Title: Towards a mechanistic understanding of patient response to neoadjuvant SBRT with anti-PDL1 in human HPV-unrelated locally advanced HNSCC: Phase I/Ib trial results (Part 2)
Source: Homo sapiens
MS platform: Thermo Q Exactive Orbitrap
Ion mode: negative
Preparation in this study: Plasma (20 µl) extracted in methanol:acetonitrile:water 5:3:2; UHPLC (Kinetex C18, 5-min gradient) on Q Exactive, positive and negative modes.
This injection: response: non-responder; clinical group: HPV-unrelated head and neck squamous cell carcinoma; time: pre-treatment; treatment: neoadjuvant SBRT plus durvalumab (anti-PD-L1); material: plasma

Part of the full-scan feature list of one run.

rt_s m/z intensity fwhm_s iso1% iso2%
3 123.008 5.8e3 3 - -
3 142.995 4.7e3 3 - -
3 169.122 4.5e3 3 - -
4 266.834 5.2e3 11 - -
4 144.044 5.1e3 4 - -
4 124.954 5.3e3 4 - -
4 174.860 4.9e3 3 - -
4 105.029 4.8e3 8 - -
4 176.983 4.0e3 3 - -
5 105.959 5.4e3 4 - -
5 157.024 4.8e3 4 - -
6 318.929 8.9e3 4 - -
6 218.006 3.8e3 4 - -
6 174.969 2.5e4 9 - -
6 145.941 1.4e4 3 - -
6 207.967 1.1e4 6 - -
6 203.947 8.9e3 4 - -
6 159.956 7.0e3 3 - -
7 197.807 1.3e5 6 - -
7 146.937 1.1e5 6 - -
7 190.928 8.9e4 7 - -
7 218.959 4.3e4 4 - -
7 257.819 3.4e4 7 - -
7 240.910 3.0e4 9 - -
7 255.822 2.8e4 27 - -
7 232.975 2.2e4 6 - -
7 102.947 2.1e4 5 - -
7 235.962 2.1e4 4 - -
7 221.946 2.1e4 7 - -
7 207.930 2.0e4 6 - -
7 179.935 1.5e4 6 - -
7 118.942 1.5e4 6 - -
7 103.919 1.4e4 7 - -
7 189.931 1.3e4 4 - -
7 193.951 1.3e4 9 - -
7 116.963 1.3e4 6 - -
7 177.844 1.3e4 7 - -
7 162.838 1.2e4 6 - -
7 249.978 1.1e4 3 - -
7 179.841 1.0e4 12 - -
7 212.915 9.6e3 6 - -
7 193.815 7.7e3 3 - -
7 202.948 7.5e3 9 - -
7 320.886 7.4e3 3 - -
7 180.899 6.6e3 9 - -
7 144.942 6.1e3 9 - -
7 203.092 6.0e3 12 - -
7 294.940 5.6e3 6 - -
7 191.946 5.5e3 5 - -
7 145.024 5.4e3 9 - -
7 209.067 4.5e3 6 - -
8 195.810 1.2e5 6 - -
8 199.804 6.2e4 6 - -
8 259.816 9.5e3 6 - -
8 188.932 6.1e3 8 - -
8 201.801 1.4e4 6 - -
8 160.841 1.0e4 7 - -
8 152.885 4.0e3 3 - -
10 149.054 5.4e3 4 - -
10 117.044 4.9e3 6 - -
10 303.952 4.8e3 6 - -
10 129.017 4.3e3 3 - -
10 116.042 4.3e3 4 - -
10 144.044 6.0e3 6 - -
10 147.055 5.1e3 13 - -
10 142.995 3.8e3 3 - -
13 130.982 5.0e4 23 - -
13 144.998 2.2e4 23 - -
13 153.867 8.3e3 23 - -
13 226.965 7.3e3 18 - -
13 115.002 6.5e3 8 - -
13 320.886 6.0e3 11 - -
13 125.059 5.2e3 13 - -
13 294.940 4.7e3 6 - -
13 154.050 4.6e3 6 - -
13 161.937 4.5e3 4 - -
13 171.040 4.4e3 3 - -
13 152.034 4.3e3 7 - -
13 131.035 1.5e4 12 - -
13 106.003 6.8e3 11 - -
13 222.884 5.5e3 16 - -
13 83.995 5.2e3 9 - -
13 133.014 4.9e3 8 - -
13 112.026 4.9e3 2 - -
13 217.952 3.9e3 4 - -
14 126.038 4.3e3 3 - -
15 325.818 5.4e3 5 - -
15 134.046 5.0e3 8 - -
15 241.217 4.9e3 5 - -
16 131.035 1.2e4 9 - -
16 92.928 1.1e4 13 - -
16 102.987 8.6e3 21 - -
16 190.975 8.4e3 21 - -
16 282.936 4.6e3 4 - -
16 165.931 4.4e3 5 - -
16 88.039 6.2e3 16 - -
16 142.040 5.9e3 18 - -
16 210.925 5.9e3 22 - -
16 156.920 5.4e3 6 - -
16 238.833 3.6e3 4 - -
17 159.014 4.6e3 6 - -
17 121.014 4.3e3 13 - -
18 148.014 5.0e3 2 - -
18 151.014 4.6e3 8 - -
19 260.941 6.5e3 12 - -
19 189.966 5.5e3 12 - -
19 266.835 4.4e3 4 - -
20 196.943 7.3e3 20 - -
20 131.983 4.8e3 17 - -
20 158.977 1.5e5 23 12 -
20 172.993 8.8e4 23 - -
20 189.974 3.0e4 20 - -
20 234.975 2.6e4 21 - -
20 304.914 1.7e4 20 - -
20 201.025 1.6e4 22 - -
20 276.919 1.2e4 8 - -
20 318.929 1.2e4 20 - -
20 204.966 1.0e4 18 - -
20 288.936 7.4e3 20 - -
20 295.889 6.9e3 11 - -
20 323.884 6.7e3 17 - -
20 189.006 6.0e3 20 - -
20 290.935 5.9e3 11 - -
20 120.923 5.6e3 12 - -
20 218.006 5.4e3 10 - -
20 171.955 5.2e3 12 - -
20 294.940 5.2e3 4 - -
20 203.092 4.9e3 4 - -
20 188.010 4.9e3 11 - -
20 302.952 4.8e3 8 - -
20 140.070 4.1e3 5 - -
21 248.924 6.0e3 9 - -
21 348.998 5.8e3 9 - -
21 153.913 5.6e3 3 - -
21 176.951 4.6e3 4 - -
22 191.946 6.7e3 21 - -
22 203.936 5.5e3 11 - -
22 187.009 4.0e4 24 - -
22 208.960 1.6e4 21 - -
22 92.928 1.3e4 6 - -
22 180.939 7.1e3 23 - -
22 172.939 4.8e3 4 - -
22 202.949 4.6e3 7 - -
23 91.029 1.7e5 7 - -
23 91.930 3.0e4 21 - -
23 107.925 1.0e4 21 - -
23 139.039 6.2e3 7 - -
23 138.889 5.9e3 2 - -
23 177.077 5.0e3 10 - -
23 294.892 4.7e3 4 - -
23 150.001 4.3e3 8 - -
23 116.070 4.2e3 4 - -
23 100.014 6.3e3 5 - -
23 142.995 4.0e3 6 - -
24 178.948 2.6e4 20 - -
24 147.920 1.4e4 21 - -
24 148.948 9.9e3 20 - -
24 89.034 5.8e3 16 - -
24 153.066 5.4e3 13 - -
24 282.936 4.7e3 6 - -
24 337.900 4.7e3 7 - -
24 163.025 4.2e3 9 - -
24 92.928 1.2e4 2 - -
24 173.994 1.0e4 21 - -
25 131.035 1.4e4 4 - -
25 83.995 4.9e3 5 - -
26 138.889 7.9e3 7 - -
26 121.941 7.6e3 27 - -
26 176.970 7.0e3 18 - -
26 148.938 6.8e3 20 - -
26 218.006 5.4e3 8 - -
26 146.071 5.4e3 12 - -
26 162.954 5.2e3 13 - -
26 171.040 5.1e3 3 - -
26 126.038 5.0e3 4 - -
26 154.897 4.6e3 4 - -
26 91.029 1.7e5 5 - -
26 95.979 6.8e3 13 - -
26 114.055 5.5e3 9 - -
26 124.954 5.3e3 3 - -
26 146.996 3.9e3 4 - -
27 116.042 4.7e3 5 - -
27 144.110 4.6e3 5 - -
28 177.967 2.7e4 21 - -
28 131.035 1.2e4 3 - -
28 115.002 6.2e3 8 - -
28 99.007 1.1e4 4 - -
28 94.924 7.5e3 15 - -
28 190.888 4.7e3 6 - -
29 89.924 1.2e4 16 - -
29 177.077 4.9e3 4 - -
29 142.040 4.5e3 6 - -
29 117.044 4.4e3 11 - -
29 193.926 5.1e4 20 - -
29 220.960 2.0e4 21 - -
29 218.982 1.3e4 20 - -
29 196.905 6.1e3 19 - -
29 130.965 5.6e3 16 - -
29 109.014 5.4e3 8 - -
29 144.044 4.6e3 7 - -
30 164.926 7.3e4 20 10 30
30 183.897 6.1e3 15 - -
30 180.041 5.9e3 4 - -
30 167.056 5.0e3 4 - -
30 151.951 4.6e3 5 - -
30 167.833 4.6e3 12 - -
30 213.185 4.5e3 7 - -
30 146.922 6.7e4 16 - -
30 163.951 3.7e4 21 - -
30 207.941 3.1e4 20 - -
30 148.918 2.3e4 20 - -
30 118.926 2.1e4 6 - -
30 194.923 1.9e4 15 - -
30 243.909 1.6e4 20 - -
30 165.836 1.3e4 20 - -
30 136.893 9.7e3 13 - -
30 176.949 9.0e3 26 - -
30 325.818 7.4e3 12 - -
30 90.922 7.3e3 20 - -
30 76.011 5.7e3 8 - -
30 112.026 5.6e3 16 - -
30 156.920 5.3e3 11 - -
30 119.961 5.1e3 3 - -
30 320.886 5.0e3 4 - -
30 125.023 4.6e3 12 - -
30 222.884 4.4e3 3 - -
30 180.972 4.1e3 3 - -
31 149.936 6.9e4 21 - -
31 192.928 4.3e4 16 - -
31 242.943 3.3e4 21 - -
31 235.973 2.1e4 23 - -
31 92.928 1.8e4 5 - -
31 208.939 1.3e4 20 - -
31 322.887 7.7e3 17 - -
31 260.916 6.6e3 8 - -
31 140.001 6.5e3 9 - -
31 123.008 6.3e3 6 - -
31 206.980 5.4e3 3 - -
31 249.978 3.6e3 4 - -
31 322.970 2.7e4 2 - -
31 163.839 1.8e4 20 - -
31 236.971 1.1e4 21 - -
31 222.955 8.3e3 25 - -
31 105.029 6.2e3 13 - -
31 199.133 6.2e3 9 - -
31 217.952 6.1e3 16 - -
31 197.903 6.0e3 16 - -
31 144.029 5.1e3 18 - -
32 131.035 1.0e4 4 - -
32 241.217 5.5e3 10 - -
32 463.922 4.4e4 2 - -
33 314.927 7.7e4 2 - -
33 460.924 6.4e4 2 - -
33 106.927 2.4e4 16 - -
33 294.993 1.0e5 1 - -
33 100.932 3.1e4 6 - -
33 447.958 1.9e5 3 25 -
33 217.016 1.6e5 2 - -
33 118.943 7.4e4 2 - -
34 116.948 1.8e5 3 - -
34 229.459 1.2e5 1 - -
34 879.937 1.1e5 3 - -
34 145.941 1.0e5 3 - -
34 688.908 7.8e4 2 - -
34 687.910 7.8e4 2 - -
34 310.954 5.6e4 1 - -
34 132.943 4.8e4 2 - -
34 247.937 2.1e5 4 - -
34 303.952 1.8e5 3 - -
34 252.946 1.5e5 2 - -
34 130.964 1.2e5 5 - -
34 289.936 9.5e4 2 - -
34 653.974 9.4e4 3 34 -
34 160.938 1.3e5 4 - -
34 161.935 1.2e5 3 - -
34 273.010 8.3e4 1 - -
34 85.999 6.1e4 1 - -
35 880.936 1.1e5 3 - -
35 158.000 7.3e4 2 - -
35 878.937 1.0e5 3 - -
35 88.953 1.7e5 4 - -
36 534.932 2.2e5 2 - -
36 680.896 1.7e5 3 - -
36 145.966 1.6e5 2 - -
36 433.963 1.6e5 3 - -
36 103.919 8.8e4 2 - -
36 442.873 2.1e5 2 - -
36 158.959 2.1e5 4 - -
36 345.904 1.7e5 3 - -
36 156.958 1.3e5 2 - -
36 104.927 7.8e4 3 - -
36 131.961 1.1e5 3 - -
36 159.956 1.6e5 4 - -
37 310.956 2.1e5 2 - -
37 103.039 1.7e5 3 - -
38 296.038 2.2e5 1 - -
38 352.898 2.1e5 1 - -
38 105.018 1.6e5 2 - -
38 122.035 1.3e5 3 - -
38 292.827 2.0e5 1 - -
38 187.876 1.4e5 2 - -
38 96.008 9.4e4 3 - -
39 108.019 7.9e4 3 - -
39 123.019 6.4e4 3 - -
39 205.017 2.0e5 1 - -
39 378.893 1.9e5 1 - -
39 103.951 1.6e5 2 - -
39 360.930 1.4e5 2 - -
39 161.993 1.4e5 1 - -
39 84.008 1.4e5 4 - -
39 111.019 1.3e5 3 - -
39 244.897 1.1e5 2 - -
39 364.961 2.2e5 1 - -
39 131.045 2.1e5 2 - -
39 249.035 2.1e5 1 - -
39 200.972 1.9e5 1 - -
39 240.928 1.8e5 2 - -
39 460.896 1.7e5 1 - -
39 172.940 1.5e5 2 - -
39 125.034 1.5e5 3 - -
39 350.946 1.4e5 1 - -
39 292.987 1.4e5 1 - -
39 107.024 1.3e5 3 - -
39 110.023 9.1e4 2 - -
40 388.922 1.8e5 2 - -
40 432.966 1.7e5 2 - -
40 348.976 1.6e5 3 - -
40 551.032 2.2e5 1 - -
40 377.007 1.8e5 2 - -
40 125.023 1.7e5 1 - -
40 362.992 1.6e5 4 - -
40 95.012 1.6e5 1 - -
40 65.013 1.4e5 7 - -
40 222.049 1.1e5 3 - -
40 298.114 1.1e5 1 - -
40 134.035 1.1e5 3 - -
40 110.035 1.1e5 4 - -
40 273.023 6.8e4 2 - -
40 120.011 1.7e5 2 - -
40 84.027 4.7e4 4 - -
41 252.046 6.1e4 3 - -
41 159.065 2.2e5 1 - -
41 147.065 2.2e5 2 - -
41 219.033 1.8e5 2 - -
41 73.028 1.7e5 3 - -
41 880.753 1.7e5 2 - -
41 253.809 1.7e5 3 - -
41 185.081 1.7e5 1 - -
41 367.098 1.6e5 2 - -
41 93.033 1.5e5 1 - -
41 216.030 1.4e5 1 - -
41 830.740 1.4e5 2 - -
41 421.070 1.4e5 2 - -
41 217.108 1.4e5 1 - -
41 146.081 1.3e5 2 - -
41 724.774 1.3e5 1 - -
41 262.070 1.3e5 1 - -
41 710.739 1.1e5 1 - -
41 696.723 1.1e5 2 - -
41 258.044 1.0e5 1 - -
41 608.764 1.0e5 2 - -
41 455.809 9.9e4 1 - -
41 261.051 9.4e4 1 - -
41 263.103 9.2e4 1 - -
41 435.086 8.7e4 2 - -
41 100.002 7.8e4 3 - -
41 732.721 6.2e4 2 - -
41 148.042 2.2e5 1 - -
41 246.075 1.5e5 2 - -
41 266.062 1.4e5 2 - -
41 199.058 1.2e5 1 - -
41 860.820 1.1e5 1 - -
41 844.755 1.0e5 1 - -
41 476.836 8.8e4 1 - -
41 100.039 7.7e4 2 - -
41 500.881 7.3e4 1 - -
41 449.102 7.3e4 1 - -
42 339.067 1.8e5 2 - -
42 816.724 1.5e5 2 - -
42 948.739 1.3e5 3 - -
42 334.049 1.1e5 3 - -
42 718.705 8.6e4 2 - -
42 416.052 5.2e4 4 - -
42 130.943 2.0e5 4 - -
42 934.725 1.2e5 3 - -
42 920.710 1.2e5 3 - -
42 786.692 6.0e4 2 - -
42 170.042 5.0e4 2 - -
43 124.000 3.7e4 4 - -
43 148.903 3.7e4 2 - -
43 470.033 3.3e4 2 - -
43 702.980 2.9e4 3 - -
43 320.935 2.2e5 4 - -
43 740.979 1.7e5 2 - -
43 687.007 1.7e5 3 - -
43 619.020 1.6e5 3 - -
43 726.964 1.6e5 3 - -
43 712.948 1.5e5 3 - -
43 213.085 1.5e5 6 - -
43 456.972 1.3e5 2 - -
